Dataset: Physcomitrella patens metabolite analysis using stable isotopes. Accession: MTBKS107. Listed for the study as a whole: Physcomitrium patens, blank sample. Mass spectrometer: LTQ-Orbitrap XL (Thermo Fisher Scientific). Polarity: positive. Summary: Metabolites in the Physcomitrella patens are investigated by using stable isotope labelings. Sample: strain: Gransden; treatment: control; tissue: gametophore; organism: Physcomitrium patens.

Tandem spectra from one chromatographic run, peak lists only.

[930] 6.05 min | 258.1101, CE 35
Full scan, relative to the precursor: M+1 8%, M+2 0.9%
```text
241.1328 [34]
240.0086 [100]
223.0501 [40]
216.8832 [29]
213.1011 [7]
212.0638 [12]
209.2205 [4]
200.1039 [9]
198.9820 [45]
195.0694 [3]
184.0819 [28]
181.0021 [6]
129.1707 [8]
104.9319 [20]
```

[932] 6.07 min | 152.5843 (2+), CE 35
```text
175.0975 [10]
144.1926 [78]
129.7543 [100]
```

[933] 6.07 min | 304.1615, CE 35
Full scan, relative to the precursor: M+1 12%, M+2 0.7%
```text
287.1896 [3]
286.1527 [64]
268.1749 [27]
175.1639 [100]
```

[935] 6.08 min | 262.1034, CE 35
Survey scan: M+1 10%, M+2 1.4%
```text
245.0376 [5]
244.0815 [5]
133.1241 [100]
```

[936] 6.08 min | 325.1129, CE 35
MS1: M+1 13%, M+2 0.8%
```text
307.0630 [10]
288.8819 [76]
288.1565 [16]
270.9651 [59]
258.8759 [6]
252.9136 [8]
234.9887 [4]
162.9720 [100]
144.9860 [55]
127.0374 [24]
109.1168 [6]
97.1099 [7]
```

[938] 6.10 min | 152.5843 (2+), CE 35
```text
175.1486 [10]
144.2144 [70]
129.7333 [100]
```

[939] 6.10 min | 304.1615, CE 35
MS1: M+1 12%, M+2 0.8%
```text
287.2438 [3]
286.1405 [70]
268.1383 [26]
175.1464 [100]
```

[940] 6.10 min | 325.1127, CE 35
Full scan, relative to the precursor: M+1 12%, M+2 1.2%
```text
307.1023 [10]
305.3783 [5]
288.7584 [98]
270.9510 [64]
258.9839 [5]
253.1605 [7]
235.0237 [4]
233.9768 [3]
163.1163 [100]
144.9821 [63]
127.0276 [24]
109.0967 [6]
97.1251 [10]
```

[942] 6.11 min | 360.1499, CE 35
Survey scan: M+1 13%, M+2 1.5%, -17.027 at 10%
```text
342.0428 [10]
324.8576 [100]
162.9150 [5]
```

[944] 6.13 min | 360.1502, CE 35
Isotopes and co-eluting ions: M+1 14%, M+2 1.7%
```text
342.0574 [8]
324.8420 [100]
162.9289 [3]
```

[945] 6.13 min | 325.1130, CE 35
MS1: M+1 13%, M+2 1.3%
```text
306.9784 [9]
288.8573 [66]
288.1242 [14]
270.9394 [55]
258.8724 [4]
252.9772 [8]
163.0326 [100]
145.0038 [58]
127.0645 [22]
109.1009 [7]
97.1051 [8]
```

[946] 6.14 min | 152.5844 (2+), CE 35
```text
175.1425 [7]
144.1167 [48]
129.6929 [100]
```

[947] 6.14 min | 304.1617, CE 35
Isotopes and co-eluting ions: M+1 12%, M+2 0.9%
```text
287.1540 [3]
286.1750 [65]
268.1933 [27]
175.1669 [100]
```

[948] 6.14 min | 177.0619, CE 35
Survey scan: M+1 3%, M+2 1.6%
```text
134.0630 [100]
61.1442 [27]
```

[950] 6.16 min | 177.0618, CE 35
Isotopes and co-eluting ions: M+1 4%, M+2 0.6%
```text
134.0208 [100]
```

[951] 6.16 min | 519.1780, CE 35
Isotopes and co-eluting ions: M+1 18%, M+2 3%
```text
177.1208 [100]
```

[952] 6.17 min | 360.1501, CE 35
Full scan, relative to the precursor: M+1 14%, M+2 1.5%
```text
342.3679 [10]
324.9631 [100]
324.3543 [24]
163.0448 [6]
```

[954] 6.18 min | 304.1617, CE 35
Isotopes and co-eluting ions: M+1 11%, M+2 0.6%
```text
287.2857 [4]
286.1715 [71]
268.1688 [27]
175.1705 [100]
```

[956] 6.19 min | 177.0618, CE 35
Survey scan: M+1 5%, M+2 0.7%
```text
134.0070 [100]
```

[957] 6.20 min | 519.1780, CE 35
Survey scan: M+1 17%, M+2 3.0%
```text
177.1659 [100]
```

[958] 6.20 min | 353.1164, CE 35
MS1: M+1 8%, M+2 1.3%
```text
177.0473 [100]
134.1507 [6]
```

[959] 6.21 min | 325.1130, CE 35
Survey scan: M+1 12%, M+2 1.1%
```text
306.9960 [4]
288.8910 [43]
288.1107 [9]
270.9183 [46]
252.9930 [4]
162.9962 [100]
145.0644 [49]
127.0264 [17]
```

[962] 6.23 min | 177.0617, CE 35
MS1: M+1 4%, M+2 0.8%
```text
134.1187 [100]
```

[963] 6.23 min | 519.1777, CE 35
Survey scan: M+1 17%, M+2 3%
```text
177.0415 [100]
```

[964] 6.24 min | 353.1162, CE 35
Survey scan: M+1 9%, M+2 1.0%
```text
177.0571 [100]
134.0880 [6]
```

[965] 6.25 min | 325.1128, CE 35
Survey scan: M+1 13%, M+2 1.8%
```text
306.8525 [10]
288.8513 [52]
288.0170 [6]
270.9525 [36]
258.8820 [7]
252.8899 [4]
246.8920 [4]
162.8944 [100]
145.0587 [51]
127.0850 [28]
109.1257 [5]
97.1006 [9]
```

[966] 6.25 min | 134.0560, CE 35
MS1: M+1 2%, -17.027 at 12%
```text
117.0752 [100]
116.1505 [12]
91.0740 [53]
88.1492 [5]
61.1599 [72]
```

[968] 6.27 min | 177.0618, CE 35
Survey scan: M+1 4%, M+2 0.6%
```text
134.0023 [100]
```

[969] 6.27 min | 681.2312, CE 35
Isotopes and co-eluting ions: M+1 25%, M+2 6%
```text
662.8475 [15]
564.7331 [22]
563.9260 [6]
504.8664 [27]
504.2299 [17]
503.6078 [8]
501.0582 [33]
500.4053 [72]
487.0064 [14]
486.2565 [15]
384.9269 [5]
338.6639 [4]
324.7502 [100]
289.0632 [8]
```

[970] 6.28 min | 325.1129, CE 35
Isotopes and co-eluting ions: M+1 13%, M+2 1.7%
```text
306.8768 [19]
288.9327 [70]
288.1407 [11]
271.0296 [27]
258.8619 [14]
258.1936 [5]
253.0058 [3]
246.9218 [8]
162.9323 [100]
144.9922 [71]
127.0903 [50]
109.1012 [6]
97.0898 [13]
```

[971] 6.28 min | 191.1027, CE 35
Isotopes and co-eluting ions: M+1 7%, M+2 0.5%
```text
174.1091 [40]
173.1141 [100]
```

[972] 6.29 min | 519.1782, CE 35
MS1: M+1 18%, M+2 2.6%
```text
501.5159 [3]
500.4167 [15]
467.3731 [5]
418.5045 [23]
390.2271 [4]
388.8578 [16]
383.1830 [5]
359.1687 [20]
232.1304 [5]
216.9133 [3]
177.0861 [100]
```

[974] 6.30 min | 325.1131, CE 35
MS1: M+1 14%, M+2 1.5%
```text
306.8818 [19]
288.9089 [94]
287.8304 [9]
276.7318 [5]
271.1003 [19]
258.8958 [28]
258.1375 [6]
246.8671 [12]
162.9428 [100]
144.9518 [85]
127.0719 [68]
97.0852 [17]
```

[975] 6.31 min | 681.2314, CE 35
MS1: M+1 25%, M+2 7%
```text
662.6761 [10]
564.9257 [11]
564.2933 [8]
504.7609 [31]
503.9152 [20]
500.8878 [71]
500.0734 [19]
486.8638 [20]
486.0767 [7]
384.8737 [9]
339.0874 [5]
338.4119 [6]
324.8602 [100]
289.0283 [4]
```

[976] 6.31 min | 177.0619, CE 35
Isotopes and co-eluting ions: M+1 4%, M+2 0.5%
```text
134.0674 [100]
61.1239 [30]
```

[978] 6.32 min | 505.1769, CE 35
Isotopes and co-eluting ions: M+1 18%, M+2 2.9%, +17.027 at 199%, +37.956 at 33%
```text
488.8391 [12]
486.8943 [25]
486.0438 [12]
470.0793 [5]
387.0017 [10]
343.3274 [7]
342.6852 [24]
325.9037 [7]
325.0217 [100]
324.2612 [35]
306.8336 [6]
283.3318 [4]
280.9733 [6]
162.8798 [8]
```

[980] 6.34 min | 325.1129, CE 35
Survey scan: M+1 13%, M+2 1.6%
```text
306.8921 [19]
288.9075 [99]
276.8698 [4]
270.9417 [17]
258.7598 [27]
257.9194 [5]
247.1517 [8]
162.8743 [100]
144.9503 [78]
127.0676 [62]
```

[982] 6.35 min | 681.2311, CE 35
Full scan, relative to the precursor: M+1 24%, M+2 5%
```text
662.8979 [8]
564.7098 [16]
518.9109 [6]
504.5975 [30]
503.5945 [7]
500.5623 [82]
486.4612 [22]
384.8076 [4]
324.9014 [100]
306.9908 [3]
289.0549 [7]
```

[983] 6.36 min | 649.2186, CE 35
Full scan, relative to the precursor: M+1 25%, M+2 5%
```text
487.0381 [3]
324.8127 [100]
324.1534 [12]
288.9853 [10]
258.7805 [4]
```

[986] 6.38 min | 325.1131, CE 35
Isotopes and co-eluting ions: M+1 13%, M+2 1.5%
```text
306.9572 [16]
289.0181 [100]
287.7502 [8]
270.9348 [26]
258.9086 [28]
258.0946 [6]
252.9965 [5]
247.0141 [12]
162.8835 [97]
144.9968 [73]
127.0992 [63]
```

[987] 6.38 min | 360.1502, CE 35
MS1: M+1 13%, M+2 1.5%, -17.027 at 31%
```text
342.7083 [80]
341.9821 [9]
324.7935 [100]
324.0226 [17]
306.8748 [11]
288.8722 [14]
276.7861 [4]
198.1500 [6]
180.0805 [6]
162.9891 [4]
145.0308 [3]
127.0593 [4]
```

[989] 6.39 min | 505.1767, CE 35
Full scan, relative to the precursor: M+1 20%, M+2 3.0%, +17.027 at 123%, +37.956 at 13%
```text
489.0711 [18]
488.1070 [11]
487.3615 [43]
486.4997 [100]
343.0625 [9]
325.9722 [31]
325.0276 [96]
324.3741 [10]
299.2488 [12]
290.1360 [4]
288.8649 [13]
282.0821 [20]
163.1649 [10]
162.2045 [20]
```

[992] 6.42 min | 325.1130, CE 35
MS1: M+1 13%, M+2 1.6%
```text
306.9669 [12]
288.9306 [100]
288.2188 [27]
270.9544 [32]
258.9355 [19]
258.1424 [5]
253.1078 [6]
246.8196 [9]
162.8782 [63]
144.9777 [41]
127.1496 [32]
109.0696 [3]
```

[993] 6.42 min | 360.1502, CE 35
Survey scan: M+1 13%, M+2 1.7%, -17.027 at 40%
```text
342.7395 [61]
341.9504 [14]
324.7455 [100]
306.8392 [11]
288.9201 [12]
258.7856 [3]
198.1011 [5]
180.0545 [5]
162.9498 [4]
127.1262 [3]
```

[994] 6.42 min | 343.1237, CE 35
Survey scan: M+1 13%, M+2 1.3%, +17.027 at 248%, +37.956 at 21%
```text
326.0330 [7]
324.9165 [100]
324.2953 [40]
306.9376 [4]
290.0282 [4]
288.9491 [14]
```

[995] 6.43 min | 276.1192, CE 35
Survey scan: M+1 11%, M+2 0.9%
```text
147.1112 [100]
130.0867 [30]
```

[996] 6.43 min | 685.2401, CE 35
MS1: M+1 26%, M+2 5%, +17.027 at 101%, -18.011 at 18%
```text
504.9271 [50]
490.4837 [31]
488.2886 [20]
486.6919 [100]
430.0609 [27]
428.9691 [58]
373.3037 [17]
355.0992 [47]
342.9814 [35]
341.1959 [10]
326.2367 [34]
```

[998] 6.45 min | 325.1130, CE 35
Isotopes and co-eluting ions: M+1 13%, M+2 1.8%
```text
306.9327 [12]
288.9513 [100]
288.3189 [35]
270.9997 [37]
258.9065 [20]
258.1227 [4]
253.0996 [7]
247.0270 [7]
223.0433 [3]
162.9236 [55]
144.9785 [37]
127.0465 [24]
```

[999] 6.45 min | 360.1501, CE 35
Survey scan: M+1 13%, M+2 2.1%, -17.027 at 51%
```text
342.7579 [63]
342.0064 [17]
324.7815 [100]
323.7615 [8]
306.8178 [11]
288.8331 [13]
198.1834 [5]
180.0858 [5]
162.8940 [4]
```

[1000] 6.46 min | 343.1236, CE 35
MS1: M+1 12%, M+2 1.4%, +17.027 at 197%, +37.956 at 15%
```text
326.0010 [11]
324.8926 [100]
324.2050 [14]
289.9392 [4]
288.8424 [8]
196.1026 [3]
162.9469 [5]
127.1079 [3]
```

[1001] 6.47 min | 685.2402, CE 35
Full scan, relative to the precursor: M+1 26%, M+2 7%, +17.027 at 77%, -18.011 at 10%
```text
487.6772 [26]
486.7617 [10]
430.0197 [16]
429.0422 [100]
359.4227 [12]
342.7885 [14]
342.1786 [18]
326.0347 [17]
276.8174 [12]
223.1799 [11]
```

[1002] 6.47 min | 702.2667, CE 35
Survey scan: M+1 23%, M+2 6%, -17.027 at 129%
```text
504.3754 [74]
449.4293 [48]
370.7087 [100]
207.2579 [19]
```

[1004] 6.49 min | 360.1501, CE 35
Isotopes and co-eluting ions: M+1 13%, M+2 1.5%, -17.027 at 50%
```text
342.7486 [100]
341.9376 [7]
341.3039 [5]
324.8165 [100]
324.0869 [32]
306.8809 [12]
288.9080 [15]
276.9109 [5]
258.7543 [3]
198.2111 [6]
180.0341 [7]
163.0125 [4]
```

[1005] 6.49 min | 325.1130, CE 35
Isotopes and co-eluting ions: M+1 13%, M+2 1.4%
```text
307.1884 [8]
288.8494 [100]
288.1389 [21]
270.9529 [37]
258.8600 [16]
252.9196 [10]
247.1104 [5]
162.9286 [48]
145.0419 [30]
127.0720 [20]
```

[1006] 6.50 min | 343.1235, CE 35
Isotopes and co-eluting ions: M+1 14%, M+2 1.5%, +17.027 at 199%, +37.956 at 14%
```text
326.0883 [5]
324.9142 [100]
324.1901 [13]
288.9070 [10]
196.1071 [27]
148.1036 [9]
```

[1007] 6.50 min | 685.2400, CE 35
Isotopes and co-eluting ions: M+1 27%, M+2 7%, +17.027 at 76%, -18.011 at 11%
```text
666.8947 [95]
650.3062 [15]
549.2835 [20]
504.5793 [42]
487.0630 [11]
446.2254 [11]
430.1707 [37]
429.1340 [67]
341.1747 [9]
325.1664 [100]
247.2186 [7]
```

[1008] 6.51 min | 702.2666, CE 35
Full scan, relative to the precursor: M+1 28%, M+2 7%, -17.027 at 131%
```text
684.2725 [35]
683.1509 [31]
445.7897 [100]
370.8596 [24]
```

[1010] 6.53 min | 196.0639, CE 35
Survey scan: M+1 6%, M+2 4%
```text
178.0831 [6]
152.0729 [39]
134.1487 [6]
115.1173 [3]
114.0850 [44]
108.0083 [24]
100.1087 [100]
88.0952 [3]
```

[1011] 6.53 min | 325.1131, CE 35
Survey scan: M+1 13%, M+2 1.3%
```text
307.0665 [11]
288.7979 [100]
288.0574 [20]
271.0053 [36]
258.8831 [18]
253.0941 [7]
247.1393 [3]
222.9605 [3]
162.8874 [50]
145.0602 [32]
127.1413 [21]
97.1331 [5]
```

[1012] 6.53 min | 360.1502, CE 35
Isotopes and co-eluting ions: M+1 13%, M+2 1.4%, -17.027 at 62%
```text
342.6687 [77]
324.7616 [100]
323.8383 [10]
306.8684 [9]
306.1304 [3]
288.8625 [13]
276.8162 [5]
258.9274 [3]
198.0919 [5]
180.0090 [6]
163.1028 [4]
145.0219 [3]
127.0420 [3]
```

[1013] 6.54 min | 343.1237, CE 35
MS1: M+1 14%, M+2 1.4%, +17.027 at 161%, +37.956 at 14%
```text
326.0968 [4]
324.9341 [77]
324.0940 [9]
307.0624 [4]
289.8701 [4]
288.7720 [8]
196.1184 [100]
148.1493 [26]
147.1599 [4]
```

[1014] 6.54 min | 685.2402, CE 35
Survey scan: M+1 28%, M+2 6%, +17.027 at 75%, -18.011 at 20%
```text
666.7491 [39]
487.9485 [25]
486.8115 [21]
430.3328 [79]
429.7180 [100]
355.2737 [66]
341.2176 [89]
325.8112 [14]
325.1037 [36]
```

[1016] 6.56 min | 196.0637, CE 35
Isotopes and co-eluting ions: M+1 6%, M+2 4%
```text
178.0898 [7]
152.0542 [49]
134.1218 [3]
115.1252 [3]
114.1446 [52]
108.0774 [27]
101.0941 [8]
100.0976 [100]
```

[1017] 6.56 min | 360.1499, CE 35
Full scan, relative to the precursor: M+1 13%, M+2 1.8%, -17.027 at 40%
```text
342.8918 [72]
342.2266 [19]
341.3914 [5]
324.7894 [100]
324.0609 [25]
306.8312 [12]
289.0376 [14]
276.8428 [5]
258.9372 [3]
198.1440 [5]
180.0920 [5]
163.0940 [5]
145.0549 [4]
127.0960 [4]
```

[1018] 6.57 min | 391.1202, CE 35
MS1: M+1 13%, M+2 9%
```text
196.1224 [100]
```

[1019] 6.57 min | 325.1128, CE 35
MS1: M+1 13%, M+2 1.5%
```text
307.0275 [13]
288.8951 [100]
288.2036 [27]
270.9963 [38]
258.8519 [17]
258.0665 [4]
253.0465 [9]
247.0144 [7]
162.9381 [69]
145.1733 [38]
127.0491 [30]
109.0949 [4]
97.1209 [7]
```

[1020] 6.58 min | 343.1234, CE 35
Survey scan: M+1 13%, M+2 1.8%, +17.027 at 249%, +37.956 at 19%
```text
324.9789 [44]
324.2747 [10]
288.8040 [6]
196.1773 [100]
148.0638 [26]
```

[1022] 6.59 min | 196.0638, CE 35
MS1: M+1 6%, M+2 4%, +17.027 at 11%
```text
178.0758 [7]
152.0796 [44]
134.0438 [5]
114.1454 [47]
108.1248 [26]
100.1134 [100]
88.0964 [3]
```

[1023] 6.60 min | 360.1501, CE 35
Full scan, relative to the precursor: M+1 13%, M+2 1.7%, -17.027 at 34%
```text
342.6747 [90]
324.7956 [100]
324.0357 [21]
306.8831 [10]
306.2803 [3]
288.9151 [15]
276.7353 [5]
198.1481 [5]
180.0551 [6]
163.1319 [4]
145.0521 [4]
127.0624 [3]
```

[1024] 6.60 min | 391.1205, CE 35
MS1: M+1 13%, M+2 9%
```text
196.1980 [100]
```

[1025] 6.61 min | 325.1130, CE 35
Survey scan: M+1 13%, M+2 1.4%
```text
306.8772 [14]
288.7708 [100]
271.0565 [29]
258.8799 [15]
258.1130 [3]
253.0175 [7]
246.9832 [5]
162.9775 [69]
144.9594 [49]
127.1097 [31]
109.1484 [4]
97.1088 [7]
```

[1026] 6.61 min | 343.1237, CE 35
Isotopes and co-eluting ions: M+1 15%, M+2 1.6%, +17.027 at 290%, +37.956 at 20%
```text
324.9312 [46]
324.2771 [8]
306.8164 [4]
297.0354 [4]
288.8719 [5]
196.0624 [100]
148.0794 [41]
147.1309 [8]
130.0576 [5]
```

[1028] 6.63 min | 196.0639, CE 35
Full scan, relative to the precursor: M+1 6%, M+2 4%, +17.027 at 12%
```text
178.1479 [4]
173.2100 [5]
152.0722 [44]
134.0975 [3]
114.1095 [43]
108.0647 [29]
100.1340 [100]
```

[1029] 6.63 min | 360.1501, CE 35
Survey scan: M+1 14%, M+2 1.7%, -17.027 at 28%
```text
342.8346 [65]
342.2014 [27]
324.7928 [100]
324.0936 [22]
306.8729 [13]
288.9752 [15]
288.3177 [3]
276.8504 [5]
259.0107 [4]
198.1616 [5]
180.0618 [6]
162.9696 [5]
145.0767 [4]
127.0733 [4]
```

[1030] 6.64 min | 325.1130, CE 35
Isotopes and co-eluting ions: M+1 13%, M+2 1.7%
```text
306.8820 [16]
288.8176 [92]
288.1164 [13]
271.0520 [34]
258.7417 [18]
252.9817 [6]
247.0804 [6]
162.9902 [100]
144.9495 [61]
127.0906 [38]
97.0544 [10]
```

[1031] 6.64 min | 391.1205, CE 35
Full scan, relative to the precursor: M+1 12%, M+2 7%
```text
262.0744 [14]
196.0888 [100]
133.1411 [4]
```

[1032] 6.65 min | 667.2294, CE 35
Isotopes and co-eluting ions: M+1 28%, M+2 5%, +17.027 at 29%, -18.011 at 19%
```text
649.2853 [9]
648.6268 [100]
647.5762 [6]
504.9545 [9]
503.2360 [5]
495.9247 [6]
486.5668 [53]
343.7863 [4]
325.0717 [67]
324.3729 [54]
288.9738 [4]
279.0711 [4]
271.0125 [5]
258.7258 [4]
```

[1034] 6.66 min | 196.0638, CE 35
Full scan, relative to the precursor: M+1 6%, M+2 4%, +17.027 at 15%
```text
196.0652 [10]
178.0759 [7]
152.1180 [50]
134.1178 [6]
114.1343 [50]
108.0734 [29]
100.1029 [100]
```

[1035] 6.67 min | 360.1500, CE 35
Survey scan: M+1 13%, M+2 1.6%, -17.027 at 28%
```text
342.7179 [82]
341.8543 [7]
324.8345 [100]
323.9773 [20]
306.8409 [14]
288.9965 [13]
288.3228 [4]
276.7864 [6]
258.9247 [4]
198.1297 [5]
180.0296 [6]
163.0190 [5]
144.9981 [3]
127.0952 [4]
```

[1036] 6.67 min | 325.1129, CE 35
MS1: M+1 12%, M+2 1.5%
```text
307.0361 [9]
306.3580 [4]
288.9496 [57]
288.3361 [11]
287.7000 [4]
270.9134 [41]
258.9279 [9]
252.9360 [5]
162.9424 [100]
144.9894 [55]
127.0670 [30]
109.1177 [6]
```

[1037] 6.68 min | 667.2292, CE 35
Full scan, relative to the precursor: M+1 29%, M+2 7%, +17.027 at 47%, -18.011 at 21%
```text
648.9468 [100]
648.1547 [7]
558.9786 [5]
504.2355 [17]
486.7028 [28]
486.0470 [6]
342.3102 [5]
324.6783 [45]
289.0961 [6]
```

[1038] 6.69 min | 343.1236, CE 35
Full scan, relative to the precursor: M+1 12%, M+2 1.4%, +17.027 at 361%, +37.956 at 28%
```text
326.0550 [6]
324.9051 [100]
324.0495 [20]
296.9813 [16]
288.8791 [10]
262.2862 [7]
258.8598 [5]
253.1012 [6]
196.0475 [88]
181.0523 [3]
163.0908 [5]
148.0881 [65]
147.1371 [4]
129.1244 [6]
```

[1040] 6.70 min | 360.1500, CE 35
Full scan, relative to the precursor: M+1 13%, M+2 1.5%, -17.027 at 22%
```text
342.8739 [58]
342.2416 [33]
324.7767 [100]
324.0692 [14]
306.8446 [10]
288.9984 [12]
198.0500 [5]
180.0880 [6]
```

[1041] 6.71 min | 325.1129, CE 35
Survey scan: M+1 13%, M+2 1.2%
```text
306.8587 [10]
288.8886 [52]
288.2286 [14]
270.9325 [43]
258.8646 [7]
253.0251 [5]
246.8085 [4]
162.9116 [100]
145.0104 [55]
127.0454 [29]
109.1000 [5]
97.1138 [8]
```

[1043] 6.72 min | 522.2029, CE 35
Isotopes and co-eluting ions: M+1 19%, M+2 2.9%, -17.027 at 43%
```text
504.5945 [100]
503.7719 [15]
486.7931 [25]
486.0898 [10]
468.8857 [4]
450.8291 [3]
438.2177 [4]
342.7810 [29]
341.6911 [4]
324.9661 [33]
324.2842 [8]
```

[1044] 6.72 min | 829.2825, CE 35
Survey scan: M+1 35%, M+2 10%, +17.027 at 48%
```text
721.4188 [100]
486.3197 [67]
```

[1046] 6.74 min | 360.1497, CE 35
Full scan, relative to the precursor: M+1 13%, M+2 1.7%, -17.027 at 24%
```text
342.6860 [82]
324.7436 [100]
323.3328 [4]
306.8129 [10]
288.9644 [11]
198.1562 [4]
180.0580 [5]
162.9309 [4]
```

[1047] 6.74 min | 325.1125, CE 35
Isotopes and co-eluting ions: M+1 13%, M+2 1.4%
```text
306.9993 [9]
288.8859 [50]
287.9947 [9]
271.0021 [44]
258.8078 [6]
252.8473 [4]
246.9524 [3]
162.9124 [100]
145.0114 [53]
127.0360 [27]
109.0946 [5]
97.1214 [7]
```

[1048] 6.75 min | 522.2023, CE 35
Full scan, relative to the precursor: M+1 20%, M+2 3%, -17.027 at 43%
```text
504.5882 [100]
503.5768 [7]
486.6581 [23]
485.9493 [8]
324.8452 [32]
288.7144 [4]
```

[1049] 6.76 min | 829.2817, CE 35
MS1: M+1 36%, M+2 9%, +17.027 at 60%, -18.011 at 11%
```text
811.0410 [100]
559.1692 [24]
```

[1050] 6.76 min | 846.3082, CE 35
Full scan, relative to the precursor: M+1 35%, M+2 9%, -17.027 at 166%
```text
325.0729 [100]
```
